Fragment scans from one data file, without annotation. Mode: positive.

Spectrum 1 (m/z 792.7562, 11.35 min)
527.2274, 7 / 631.0883, 5 / 634.1475, 9 /
657.1555, 6 / 676.0021, 25 / 679.0142, 6 /
694.2112, 21 / 701.9709, 6 / 724.6971, 5 /
725.7152, 6 / 728.0519, 10 / 729.2726, 6 /
731.7762, 6 / 745.8453, 20 / 746.8115, 11 /
755.8152, 25 / 773.2330, 8 / 774.0242, 100 /
774.9364, 42 / 775.9116, 8 / 783.1119, 6 /
784.1283, 6

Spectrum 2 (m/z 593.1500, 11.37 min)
355.3541, 5 / 501.7906, 5 / 503.0655, 7 /
506.9230, 5 / 524.1740, 8 / 525.0811, 11 /
532.0056, 7 / 533.0614, 6 / 534.1356, 5 /
545.9186, 22 / 546.9177, 35 / 548.1705, 8 /
549.3492, 6 / 556.0065, 8 / 557.1133, 12 /
565.0769, 5 / 570.1456, 4 / 573.3560, 9 /
574.1528, 67 / 575.1797, 100 / 583.0275, 7 /
584.0061, 9

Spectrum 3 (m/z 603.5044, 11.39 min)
490.0862, 8 / 513.1299, 4 / 514.1942, 5 /
534.3608, 6 / 535.0040, 8 / 535.9807, 4 /
539.0712, 4 / 542.9897, 7 / 556.1740, 12 /
556.9404, 37 / 557.9789, 14 / 567.0339, 8 /
568.0582, 5 / 570.7465, 8 / 574.8585, 5 /
576.0868, 5 / 584.1248, 20 / 584.8999, 100 /
585.9437, 45 / 593.5861, 12

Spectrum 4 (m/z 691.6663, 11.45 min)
413.3740, 28 / 510.2557, 9 / 528.3304, 6 /
601.0963, 6 / 623.0292, 7 / 623.9856, 5 /
627.1501, 5 / 630.4834, 9 / 631.5112, 7 /
644.1583, 13 / 644.9105, 31 / 645.8436, 22 /
654.9874, 11 / 655.9631, 6 / 658.7593, 7 /
659.5062, 5 / 668.1562, 5 / 671.0276, 6 /
672.2031, 34 / 672.9854, 100 / 673.8972, 61 /
675.0170, 8

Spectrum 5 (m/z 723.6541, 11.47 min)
588.8077, 5 / 629.0236, 4 / 634.9792, 8 /
636.0389, 5 / 657.0289, 7 / 657.9440, 6 /
658.9376, 6 / 660.8063, 10 / 664.7265, 6 /
666.3018, 5 / 678.8324, 48 / 679.9384, 17 /
681.0287, 6 / 688.8691, 15 / 692.9674, 4 /
696.7682, 4 / 701.7950, 4 / 702.8790, 6 /
704.2916, 4 / 706.8318, 100 / 707.8490, 37 /
708.7654, 8

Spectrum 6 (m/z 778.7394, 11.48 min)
663.8542, 5 / 682.0990, 10 / 688.0122, 5 /
706.4836, 6 / 711.0162, 7 / 713.8246, 7 /
715.1613, 4 / 731.1447, 6 / 731.8695, 34 /
732.8167, 17 / 741.8739, 8 / 750.6506, 6 /
756.1724, 6 / 759.8811, 100 / 760.9281, 30 /
761.7191, 11

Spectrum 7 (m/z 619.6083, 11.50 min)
282.3510, 46 / 283.3222, 40 / 322.2968, 6 /
500.5410, 9 / 513.9253, 8 / 532.9858, 6 /
552.8400, 12 / 561.1076, 8 / 574.3019, 8 /
574.9240, 36 / 575.8029, 14 / 576.5951, 8 /
584.9246, 11 / 586.1290, 6 / 590.4224, 5 /
597.7343, 5 / 602.3508, 35 / 603.0712, 100 /
604.1595, 41 / 611.7402, 15 / 615.7724, 11 /
616.5249, 7

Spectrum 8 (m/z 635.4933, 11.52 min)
413.3320, 5 / 498.8226, 5 / 545.1144, 5 /
566.9672, 10 / 567.9126, 5 / 570.8783, 7 /
576.0421, 5 / 587.8672, 9 / 588.8461, 47 /
589.9048, 17 / 591.2898, 5 / 599.0177, 10 /
602.4410, 6 / 603.1726, 6 / 606.5812, 4 /
607.7809, 4 / 611.5297, 8 / 616.1484, 31 /
616.9047, 100 / 617.9213, 35 / 625.5448, 12 /
626.6504, 4

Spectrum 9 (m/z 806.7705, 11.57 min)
561.8010, 6 / 685.1272, 8 / 689.9480, 7 /
709.8115, 17 / 731.7496, 6 / 737.7615, 13 /
738.9070, 14 / 745.4498, 7 / 746.0634, 6 /
747.0278, 6 / 758.9558, 8 / 759.9061, 22 /
762.4176, 7 / 769.7358, 20 / 770.9855, 9 /
774.3717, 6 / 783.5541, 8 / 787.7192, 100 /
788.8086, 37 / 789.6205, 16 / 796.5137, 13 /
801.2966, 6

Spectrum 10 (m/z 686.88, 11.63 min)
341.1069, 11 / 408.0582, 7 / 429.0621, 15 /
430.1210, 24 / 431.1329, 15 / 590.8811, 7 /
592.0060, 15 / 617.8599, 8 / 618.9357, 10 /
622.9012, 9 / 625.7488, 8 / 627.3507, 13 /
639.7806, 46 / 640.8496, 56 / 649.9283, 14 /
651.0224, 16 / 655.7224, 9 / 663.3044, 11 /
667.1495, 16 / 667.8331, 93 / 668.8335, 100 /
669.9116, 32

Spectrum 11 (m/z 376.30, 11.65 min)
250.2859, 9 / 255.0594, 9 / 260.2196, 13 /
285.0305, 13 / 290.8206, 11 / 307.0169, 16 /
308.1251, 14 / 309.1077, 18 / 314.9828, 42 /
316.0902, 16 / 329.1658, 28 / 330.0689, 16 /
331.1765, 18 / 332.1838, 12 / 333.2390, 12 /
339.9439, 9 / 347.1674, 11 / 357.1163, 100 /
358.1321, 73 / 359.0338, 74 / 366.6888, 12 /
369.9596, 14

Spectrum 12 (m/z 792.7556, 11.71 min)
515.1532, 8 / 533.2957, 6 / 693.0720, 6 /
694.0513, 25 / 719.4651, 6 / 721.8688, 9 /
722.7701, 8 / 725.9664, 6 / 729.0393, 7 /
743.8508, 30 / 745.7604, 6 / 753.9227, 13 /
754.9141, 9 / 760.3441, 6 / 767.2854, 7 /
770.0201, 6 / 771.8795, 100 / 773.0886, 78 /
780.9258, 10 / 782.1587, 6 / 789.5088, 99 /
790.5258, 17

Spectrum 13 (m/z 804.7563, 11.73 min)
413.4705, 36 / 655.1799, 9 / 713.2360, 10 /
732.6565, 10 / 735.8204, 15 / 736.9686, 8 /
737.9567, 12 / 739.8684, 13 / 740.7789, 10 /
745.4601, 20 / 756.4845, 10 / 757.6841, 26 /
758.8260, 22 / 759.7649, 9 / 768.0085, 14 /
768.8553, 13 / 785.2355, 14 / 785.9263, 100 /
786.9038, 48 / 787.7310, 58 / 794.7104, 11 /
804.7615, 13

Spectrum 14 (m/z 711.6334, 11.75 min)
591.0697, 7 / 614.0098, 7 / 620.9908, 10 /
642.9614, 9 / 643.8901, 7 / 646.8903, 12 /
647.8549, 8 / 663.2660, 7 / 663.9478, 18 /
664.8503, 73 / 665.8837, 32 / 673.8622, 13 /
674.8806, 17 / 675.9374, 9 / 679.1042, 8 /
683.6413, 8 / 687.6555, 9 / 691.3127, 9 /
692.1425, 57 / 692.9318, 100 / 693.8176, 64 /
694.7452, 10

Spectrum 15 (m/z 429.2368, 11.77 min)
249.0606, 17 / 293.1158, 16 / 308.1980, 10 /
309.1533, 12 / 338.0294, 11 / 339.1244, 13 /
340.9844, 71 / 360.0819, 22 / 360.9910, 38 /
368.1347, 32 / 369.0363, 36 / 382.0525, 20 /
382.9834, 41 / 384.1211, 15 / 385.2217, 14 /
393.1557, 17 / 409.4552, 12 / 410.3090, 90 /
411.2660, 100 / 412.2201, 19 / 419.1127, 11 /
419.8518, 22

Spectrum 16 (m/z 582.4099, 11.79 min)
412.3316, 15 / 413.3104, 15 / 453.1819, 10 /
461.2679, 10 / 467.2274, 11 / 468.3263, 12 /
469.1815, 21 / 492.0018, 12 / 497.1623, 13 /
513.2830, 13 / 514.1847, 17 / 521.2552, 12 /
525.5594, 22 / 535.1808, 24 / 535.9647, 30 /
537.0809, 18 / 538.1840, 14 / 546.1644, 12 /
563.2460, 70 / 564.2208, 100 / 565.2389, 25 /
572.5245, 19

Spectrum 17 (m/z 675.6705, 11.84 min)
321.3854, 7 / 338.3390, 99 / 339.3611, 100 /
340.3570, 16 / 425.3796, 5 / 497.1096, 15 /
506.3055, 7 / 515.4240, 9 / 516.3414, 4 /
527.2179, 18 / 556.2823, 4 / 558.3253, 4 /
587.5516, 5 / 596.4055, 9 / 609.0649, 4 /
630.9698, 11 / 632.0856, 8 / 657.6545, 7 /
658.3617, 6 / 659.0839, 24 / 660.0946, 21

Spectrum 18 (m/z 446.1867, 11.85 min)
328.1578, 5 / 330.2400, 14 / 398.9472, 5 /
411.3145, 4 / 428.2468, 10 / 429.2285, 100 /
430.2227, 22

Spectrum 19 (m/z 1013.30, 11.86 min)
347.1824, 4 / 509.2759, 24 / 527.2710, 10 /
629.2178, 4 / 671.2777, 49 / 672.3469, 5 /
689.3115, 34 / 791.3079, 9 / 833.2819, 58 /
834.2853, 6 / 851.2938, 100 / 852.3158, 13 /
893.3571, 9 / 953.3501, 82 / 954.4406, 13 /
995.3529, 9

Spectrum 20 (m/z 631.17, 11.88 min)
467.4062, 10 / 468.2240, 16 / 469.2586, 10 /
484.2049, 12 / 499.3752, 14 / 501.2850, 11 /
502.2428, 11 / 510.2411, 15 / 511.1019, 9 /
513.5811, 9 / 515.3099, 19 / 570.1221, 27 /
571.0200, 27 / 572.0791, 13 / 583.9741, 12 /
586.4136, 24 / 594.2663, 17 / 600.2906, 16 /
612.2509, 100 / 613.2449, 75 / 614.2422, 18 /
621.5424, 9

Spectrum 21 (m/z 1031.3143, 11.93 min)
391.3603, 11 / 463.3731, 38 / 481.2719, 8 /
527.3795, 9 / 594.3864, 17 / 693.4844, 32 /
707.5038, 74 / 708.5337, 10 / 714.5259, 20 /
786.5051, 100 / 787.5685, 11 / 800.5568, 33 /
868.2339, 9 / 887.7581, 7 / 917.6924, 40 /
931.5657, 20 / 958.6301, 23 / 970.2812, 26 /
971.3713, 10 / 1002.7694, 16 / 1012.6727, 16 /
1013.5006, 7

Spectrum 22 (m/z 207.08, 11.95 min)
146.9860, 11 / 149.1793, 7 / 161.8807, 13 /
162.9672, 14 / 188.2222, 25 / 189.1022, 100 /
190.2458, 14 / 198.1720, 7

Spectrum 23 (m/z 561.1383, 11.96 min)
380.0151, 17 / 398.2566, 15 / 414.3373, 13 /
415.2977, 14 / 429.3252, 17 / 431.3462, 14 /
440.4333, 19 / 443.4062, 13 / 445.5276, 13 /
446.4142, 17 / 489.3949, 12 / 496.2224, 12 /
500.3618, 20 / 517.0559, 21 / 525.4592, 12 /
530.5284, 13 / 542.3010, 100 / 543.2557, 48 /
544.2275, 31 / 550.9885, 21 / 551.9744, 13 /
555.6206, 14

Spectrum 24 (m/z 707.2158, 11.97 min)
365.1827, 100 / 366.1606, 97 / 423.2170, 17 /
527.3806, 9 / 528.3304, 6 / 546.1340, 7 /
561.2030, 6 / 579.4442, 7 / 580.3366, 6 /
588.4013, 13 / 589.2333, 12 / 592.3593, 6 /
593.4299, 7 / 594.3434, 7 / 595.3530, 6 /
648.0645, 10 / 649.1384, 7 / 664.3480, 9 /
689.3134, 8 / 690.3611, 36 / 691.3630, 28 /
692.4348, 6

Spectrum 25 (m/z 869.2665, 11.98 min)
527.2526, 63 / 528.2158, 100 / 529.3350, 10 /
705.1826, 4 / 851.4957, 5 / 852.3744, 17 /
853.5228, 19

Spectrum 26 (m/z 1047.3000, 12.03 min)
391.3671, 13 / 392.3175, 12 / 463.2522, 36 /
464.4211, 30 / 543.3816, 21 / 694.5446, 20 /
707.5431, 47 / 708.6144, 70 / 709.6379, 22 /
723.4741, 13 / 729.6200, 18 / 800.5372, 34 /
801.5703, 100 / 802.5027, 43 / 803.5350, 14 /
815.6550, 16 / 932.6722, 43 / 933.6403, 14 /
973.6802, 31 / 1027.6150, 18 / 1028.6683, 26 /
1029.7369, 18

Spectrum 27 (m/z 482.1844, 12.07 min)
298.3235, 13 / 319.2581, 36 / 353.4262, 12 /
354.3209, 19 / 366.3472, 15 / 368.3006, 22 /
382.4133, 13 / 392.1906, 19 / 410.3719, 22 /
412.2662, 12 / 421.3216, 15 / 423.2979, 20 /
424.3866, 13 / 436.5245, 17 / 437.3162, 27 /
438.5065, 18 / 439.2171, 18 / 445.3544, 24 /
463.2758, 100 / 464.2201, 51 / 465.3904, 25 /
471.9704, 19

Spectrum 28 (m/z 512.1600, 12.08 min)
289.1805, 17 / 331.1655, 94 / 347.2054, 36 /
348.2465, 27 / 349.2131, 100 / 382.3010, 38 /
383.3502, 29 / 384.4489, 16 / 392.1428, 18 /
396.3214, 22 / 398.2659, 40 / 440.3134, 29 /
451.1670, 50 / 452.0550, 21 / 453.2184, 25 /
454.2448, 20 / 467.4015, 27 / 468.3708, 19 /
493.1897, 100 / 494.2537, 67 / 495.2385, 38 /
502.1927, 28

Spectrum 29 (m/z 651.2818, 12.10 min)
429.3064, 22 / 479.9359, 14 / 488.3398, 23 /
503.2827, 19 / 505.2009, 16 / 522.2554, 18 /
530.2994, 20 / 531.1298, 24 / 535.2908, 26 /
536.3751, 19 / 537.4390, 21 / 551.3456, 18 /
590.2675, 19 / 591.2521, 24 / 605.5817, 15 /
606.3577, 20 / 607.4395, 23 / 608.3596, 26 /
632.2725, 100 / 633.3683, 70 / 634.3068, 23 /
641.2615, 24

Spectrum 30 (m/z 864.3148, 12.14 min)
359.2670, 25 / 521.1884, 24 / 522.3723, 15 /
527.4202, 16 / 632.3213, 26 / 633.2841, 51 /
689.2726, 23 / 716.4377, 19 / 717.2211, 17 /
732.5569, 15 / 743.2689, 15 / 744.2766, 20 /
748.4438, 20 / 802.3279, 18 / 803.2437, 20 /
805.4469, 19 / 820.4132, 21 / 827.2041, 16 /
828.3966, 15 / 845.5162, 100 / 846.4801, 98 /
847.3859, 72

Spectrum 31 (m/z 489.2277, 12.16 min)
247.2597, 13 / 261.2505, 11 / 263.1880, 11 /
342.1157, 18 / 357.2543, 24 / 358.2867, 17 /
360.2311, 19 / 369.2149, 14 / 373.4052, 15 /
374.3090, 11 / 383.2133, 11 / 387.2449, 11 /
399.0860, 17 / 429.2383, 17 / 430.1948, 11 /
445.3014, 12 / 453.3704, 11 / 470.3441, 76 /
471.2833, 100 / 472.2657, 37 / 479.1143, 22 /
480.1462, 24

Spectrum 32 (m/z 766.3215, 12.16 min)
423.2145, 17 / 424.2968, 14 / 527.1653, 15 /
534.3383, 19 / 537.5339, 15 / 585.0201, 15 /
606.9777, 14 / 618.3477, 15 / 619.4282, 15 /
636.2643, 14 / 646.2592, 22 / 650.3264, 31 /
651.3806, 18 / 653.6310, 22 / 705.2955, 20 /
721.3412, 29 / 722.3221, 31 / 736.5363, 15 /
747.3333, 100 / 748.3447, 96 / 749.3484, 41 /
756.6532, 16

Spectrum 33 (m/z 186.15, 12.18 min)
125.1439, 9 / 129.1376, 6 / 143.0199, 5 /
149.1887, 9 / 155.1821, 7 / 157.1580, 11 /
167.1211, 69 / 168.1744, 49 / 169.1910, 100

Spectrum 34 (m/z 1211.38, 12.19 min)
461.0676, 45 / 705.2642, 40 / 706.5432, 75 /
826.0976, 15 / 852.6511, 18 / 959.5120, 19 /
967.4894, 18 / 982.7163, 17 / 988.9210, 19 /
990.5109, 15 / 994.4702, 15 / 1045.5649, 18 /
1076.1610, 16 / 1095.6783, 20 / 1097.3225, 16 /
1112.3553, 15 / 1114.1473, 32 / 1166.5137, 16 /
1176.3696, 21 / 1182.8356, 16 / 1192.0388, 100 /
1193.5325, 54

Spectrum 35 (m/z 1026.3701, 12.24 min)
521.1698, 29 / 683.3551, 26 / 687.5007, 19 /
782.4049, 15 / 845.1329, 15 / 863.5634, 13 /
878.4575, 14 / 895.2969, 14 / 897.1932, 16 /
905.2660, 15 / 909.3070, 17 / 910.5188, 14 /
911.4564, 17 / 913.3417, 17 / 981.5909, 38 /
982.5527, 15 / 989.2072, 23 / 990.3580, 15 /
1006.6088, 29 / 1007.5159, 89 / 1008.4182, 100 /
1009.4792, 72

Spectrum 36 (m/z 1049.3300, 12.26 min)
482.5668, 20 / 543.1028, 48 / 544.2482, 100 /
545.3225, 62 / 595.3157, 15 / 689.5182, 16 /
706.2153, 15 / 710.6472, 22 / 753.4760, 15 /
803.6893, 18 / 804.9130, 22 / 826.2122, 17 /
929.4265, 36 / 932.6796, 16 / 935.6207, 18 /
976.9797, 18 / 989.2216, 19 / 1004.1769, 28 /
1013.1741, 19 / 1030.3020, 58 / 1031.2399, 90 /
1032.5101, 23

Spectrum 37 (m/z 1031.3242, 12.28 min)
527.3320, 100 / 528.2778, 89 / 529.3475, 27 /
690.3978, 13 / 707.6234, 7 / 708.5697, 9 /
709.6323, 8 / 747.1265, 6 / 786.6012, 7 /
787.6125, 11 / 800.7023, 6 / 801.4703, 9 /
802.6753, 13 / 851.7637, 8 / 870.5040, 10 /
918.4825, 11 / 961.1957, 7 / 972.3219, 33 /
988.4945, 12 / 1004.8422, 9 / 1014.4988, 20 /
1015.5209, 26

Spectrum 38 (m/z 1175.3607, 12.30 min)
509.1941, 14 / 527.2903, 5 / 671.2934, 31 /
689.3013, 23 / 791.2678, 6 / 833.3115, 46 /
834.3507, 6 / 851.3090, 48 / 852.3063, 7 /
953.3323, 14 / 995.3494, 52 / 996.3365, 9 /
1013.2853, 95 / 1014.3269, 15 / 1055.3312, 14 /
1115.3008, 100 / 1116.4229, 21 / 1157.3356, 12

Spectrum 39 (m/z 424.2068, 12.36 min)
232.1814, 24 / 233.2250, 4 / 250.1875, 89 /
251.2938, 4 / 371.1840, 11 / 390.2629, 7 /
406.2235, 33 / 407.2449, 100 / 408.3585, 9

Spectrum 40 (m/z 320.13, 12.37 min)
186.1350, 8 / 204.2260, 88 / 229.2596, 19 /
230.1193, 5 / 233.0248, 7 / 248.3111, 6 /
250.2107, 14 / 256.2027, 9 / 259.2563, 8 /
261.1717, 26 / 262.1602, 5 / 273.2959, 10 /
274.1514, 17 / 275.0648, 20 / 276.1448, 11 /
277.1212, 5 / 279.1456, 5 / 283.2510, 6 /
301.1750, 100 / 302.1405, 88 / 303.1938, 29 /
311.2298, 9

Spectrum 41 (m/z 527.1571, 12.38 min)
185.1440, 4 / 305.0697, 5 / 347.1333, 48 /
348.1539, 93 / 349.1441, 23 / 365.1877, 53 /
366.1998, 100 / 367.1937, 24 / 408.2953, 15 /
467.2635, 13 / 468.2032, 76 / 469.2686, 21 /
510.2143, 40 / 511.2168, 18 / 512.2604, 25 /
513.3544, 5

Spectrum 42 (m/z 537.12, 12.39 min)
194.1648, 17 / 255.0939, 23 / 375.2100, 27 /
407.3895, 20 / 416.0533, 27 / 417.1069, 100 /
418.0923, 20 / 421.1731, 29 / 422.4078, 20 /
423.3376, 19 / 447.1693, 19 / 476.4229, 27 /
477.1246, 80 / 492.3353, 23 / 493.4038, 17 /
508.3110, 16 / 517.2462, 16 / 518.2897, 99 /
519.3538, 66 / 520.1826, 19 / 526.9911, 24 /
535.5795, 87

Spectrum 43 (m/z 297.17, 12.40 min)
140.1769, 18 / 182.1683, 7 / 183.0983, 7 /
207.2048, 16 / 208.1006, 25 / 211.1587, 6 /
225.1075, 6 / 226.1397, 35 / 237.1757, 16 /
251.2123, 15 / 252.2410, 17 / 253.2771, 14 /
254.1743, 6 / 260.1558, 15 / 261.1808, 12 /
262.1710, 6 / 266.2477, 21 / 267.1565, 8 /
268.1592, 9 / 278.2249, 68 / 279.2448, 100 /
280.2150, 35

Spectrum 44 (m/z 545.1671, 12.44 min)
366.1977, 19 / 384.4288, 24 / 399.3193, 22 /
400.2129, 12 / 415.2173, 16 / 416.1346, 12 /
417.2463, 17 / 418.2034, 17 / 426.1957, 29 /
427.1756, 18 / 431.3241, 20 / 432.2245, 15 /
433.2466, 14 / 486.1770, 13 / 487.1755, 14 /
502.2462, 23 / 511.4064, 14 / 528.2465, 100 /
529.2439, 96 / 530.2389, 70 / 537.0786, 32 /
538.1390, 16

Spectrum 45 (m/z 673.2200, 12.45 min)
330.1600, 21 / 331.2072, 28 / 347.2404, 24 /
493.3570, 18 / 509.5006, 42 / 510.2541, 94 /
511.1707, 31 / 525.3253, 36 / 526.3237, 21 /
527.4537, 16 / 543.3176, 17 / 552.2145, 35 /
557.3244, 23 / 558.2180, 19 / 612.3436, 19 /
628.3311, 24 / 629.3017, 16 / 630.3489, 15 /
654.2800, 100 / 655.3217, 82 / 656.2760, 36 /
663.5923, 28

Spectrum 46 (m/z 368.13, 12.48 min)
155.0651, 4 / 180.1560, 4 / 278.2281, 6 /
349.2123, 13 / 350.2639, 100 / 351.2122, 18

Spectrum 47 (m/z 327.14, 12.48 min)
156.1752, 16 / 170.1106, 8 / 195.0767, 13 /
197.1994, 10 / 213.2337, 16 / 215.0247, 15 /
227.1597, 8 / 229.2176, 18 / 233.1492, 9 /
255.2694, 7 / 266.1409, 10 / 269.2081, 9 /
280.1831, 17 / 281.2431, 12 / 282.2849, 26 /
283.2267, 10 / 291.2483, 12 / 308.2014, 100 /
309.1668, 52 / 310.1859, 12 / 317.1743, 8 /
317.8730, 21

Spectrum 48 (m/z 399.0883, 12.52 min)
219.1771, 15 / 250.1939, 100 / 251.1599, 10 /
265.1304, 34 / 267.1364, 11 / 279.1115, 12 /
283.2130, 9 / 284.1749, 14 / 286.2334, 11 /
298.1584, 54 / 308.1220, 10 / 309.2124, 13 /
336.2940, 14 / 338.0973, 8 / 339.0628, 14 /
354.2420, 10 / 355.1837, 13 / 380.2049, 65 /
381.1875, 67 / 382.1134, 53 / 389.4338, 12 /
390.3209, 13

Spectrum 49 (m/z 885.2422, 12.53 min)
383.1000, 23 / 527.3029, 20 / 542.0947, 18 /
543.1869, 50 / 544.1997, 100 / 545.2439, 35 /
645.4525, 37 / 689.2961, 39 / 740.1721, 22 /
757.3466, 18 / 758.4415, 24 / 766.3390, 23 /
767.3049, 63 / 770.4270, 19 / 772.2953, 28 /
826.2439, 22 / 827.1865, 19 / 850.4623, 22 /
867.4796, 45 / 868.4119, 87 / 869.3169, 100 /
870.4374, 53

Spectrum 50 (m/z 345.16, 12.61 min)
197.2064, 10 / 213.1464, 18 / 215.0773, 7 /
228.2234, 10 / 245.2483, 21 / 254.2378, 7 /
255.1952, 10 / 264.1400, 15 / 272.2293, 9 /
284.2499, 7 / 285.1365, 9 / 298.2255, 11 /
299.2324, 7 / 300.1690, 7 / 301.2426, 13 /
308.2534, 6 / 309.2791, 8 / 326.2408, 48 /
327.1793, 100 / 328.1616, 29 / 336.2288, 14 /
336.8464, 10

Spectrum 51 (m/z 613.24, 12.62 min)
368.2697, 12 / 460.1505, 12 / 461.2008, 21 /
465.2357, 17 / 480.3053, 14 / 481.2842, 13 /
483.2805, 19 / 484.2156, 22 / 497.4008, 21 /
498.5335, 20 / 499.3776, 18 / 551.4313, 12 /
568.3287, 30 / 569.2248, 19 / 577.2438, 15 /
582.2521, 14 / 593.7387, 14 / 594.3862, 100 /
595.2972, 82 / 596.2462, 25 / 603.2272, 17 /
604.1023, 16

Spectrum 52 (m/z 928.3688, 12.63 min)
424.3676, 54 / 504.2350, 27 / 527.2208, 40 /
583.8479, 15 / 585.1232, 100 / 586.2612, 26 /
596.2318, 23 / 603.0566, 17 / 633.1885, 33 /
689.3375, 19 / 793.3893, 15 / 799.4047, 16 /
814.4900, 16 / 851.2296, 27 / 867.2643, 16 /
868.2357, 17 / 883.3751, 18 / 884.4801, 24 /
908.5603, 34 / 909.5405, 71 / 910.4524, 80 /
911.3872, 53

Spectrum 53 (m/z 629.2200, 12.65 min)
401.2918, 14 / 467.2195, 34 / 477.0558, 17 /
481.3232, 15 / 482.3422, 15 / 497.3303, 13 /
499.3940, 17 / 509.2765, 23 / 513.4567, 27 /
514.2863, 17 / 515.2606, 13 / 527.2090, 17 /
529.1479, 15 / 569.2769, 35 / 584.3278, 24 /
585.4493, 13 / 593.3127, 15 / 610.3037, 100 /
611.3311, 85 / 612.3624, 37 / 619.3370, 37 /
620.6452, 17

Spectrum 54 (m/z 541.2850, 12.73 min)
198.1350, 20 / 347.0905, 32 / 361.2101, 64 /
362.2727, 24 / 365.3360, 28 / 370.1456, 18 /
379.2676, 40 / 409.3209, 37 / 411.3169, 31 /
412.2626, 17 / 425.3828, 25 / 427.3073, 36 /
429.3007, 19 / 430.2874, 21 / 444.2506, 64 /
480.1951, 18 / 522.3086, 76 / 523.2994, 100 /
524.3292, 79 / 525.3679, 18 / 531.8740, 37 /
533.0023, 28

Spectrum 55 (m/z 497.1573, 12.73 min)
216.2498, 18 / 334.6796, 15 / 365.2316, 25 /
367.2112, 20 / 368.3289, 41 / 381.3692, 24 /
382.3167, 20 / 383.2809, 45 / 396.3351, 24 /
397.2734, 16 / 422.3184, 14 / 424.4749, 14 /
435.8971, 15 / 437.1545, 26 / 438.5070, 19 /
452.3892, 36 / 460.1690, 16 / 466.3309, 17 /
478.2055, 100 / 479.2627, 78 / 480.2590, 16 /
486.9013, 34

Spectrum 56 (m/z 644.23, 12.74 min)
300.8578, 14 / 423.1959, 22 / 483.1374, 16 /
496.5086, 15 / 498.5102, 17 / 514.3472, 28 /
522.9743, 17 / 528.4359, 34 / 529.2368, 18 /
530.3212, 26 / 554.7794, 14 / 583.2911, 16 /
585.2387, 16 / 599.4772, 23 / 600.3442, 23 /
607.2073, 25 / 613.3625, 19 / 615.1328, 22 /
625.3036, 92 / 626.2437, 100 / 627.2844, 85 /
628.4928, 25

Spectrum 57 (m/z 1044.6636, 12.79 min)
391.3918, 17 / 463.3668, 52 / 464.4384, 12 /
481.3681, 12 / 594.4707, 42 / 693.5072, 12 /
707.5641, 99 / 708.5486, 39 / 728.5500, 21 /
800.5055, 100 / 801.6080, 50 / 814.6194, 25 /
815.6328, 12 / 931.5985, 40 / 932.7527, 26 /
945.6868, 15 / 972.6746, 24 / 973.8195, 22 /
1016.6392, 11 / 1017.7643, 12 / 1026.6995, 28 /
1027.6901, 24

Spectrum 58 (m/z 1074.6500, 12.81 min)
479.2522, 27 / 610.2932, 15 / 723.4409, 74 /
724.5944, 24 / 732.5533, 12 / 733.5263, 8 /
758.5308, 23 / 759.6941, 10 / 829.6820, 17 /
830.5165, 100 / 831.5793, 48 / 960.8757, 8 /
961.6649, 39 / 962.7399, 23 / 976.6237, 8 /
1002.7543, 18 / 1003.6780, 12 / 1038.5748, 8 /
1046.5508, 11 / 1047.7213, 11 / 1056.6283, 80 /
1057.7089, 33

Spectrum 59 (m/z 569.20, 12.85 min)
226.1639, 20 / 389.0406, 19 / 406.2556, 30 /
407.2940, 49 / 421.1462, 17 / 436.4343, 17 /
437.2997, 18 / 439.3045, 22 / 440.2805, 17 /
448.2904, 21 / 449.1298, 37 / 453.3106, 22 /
455.2275, 29 / 478.5405, 19 / 508.0714, 38 /
509.2384, 100 / 510.2378, 28 / 524.2166, 24 /
550.3093, 73 / 551.1658, 66 / 552.1879, 43 /
559.4672, 31

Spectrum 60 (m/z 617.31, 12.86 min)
274.1288, 15 / 436.4790, 13 / 445.1414, 29 /
454.2860, 14 / 469.2362, 23 / 470.3836, 16 /
485.2808, 18 / 487.3446, 15 / 497.4430, 13 /
501.2693, 29 / 502.2708, 19 / 526.6100, 19 /
556.2091, 20 / 557.2389, 25 / 558.1490, 12 /
572.2888, 14 / 581.3027, 12 / 598.3035, 100 /
599.3081, 84 / 600.3312, 33 / 607.1398, 28 /
607.7922, 23

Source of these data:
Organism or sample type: Bacillus
Instrument: LTQ FT
Method: nanoDESI LTQ FT
Material: bacterial colony
Title: MS/MS networking guided analysis of molecule and gene cluster families - Figure 1
Accession: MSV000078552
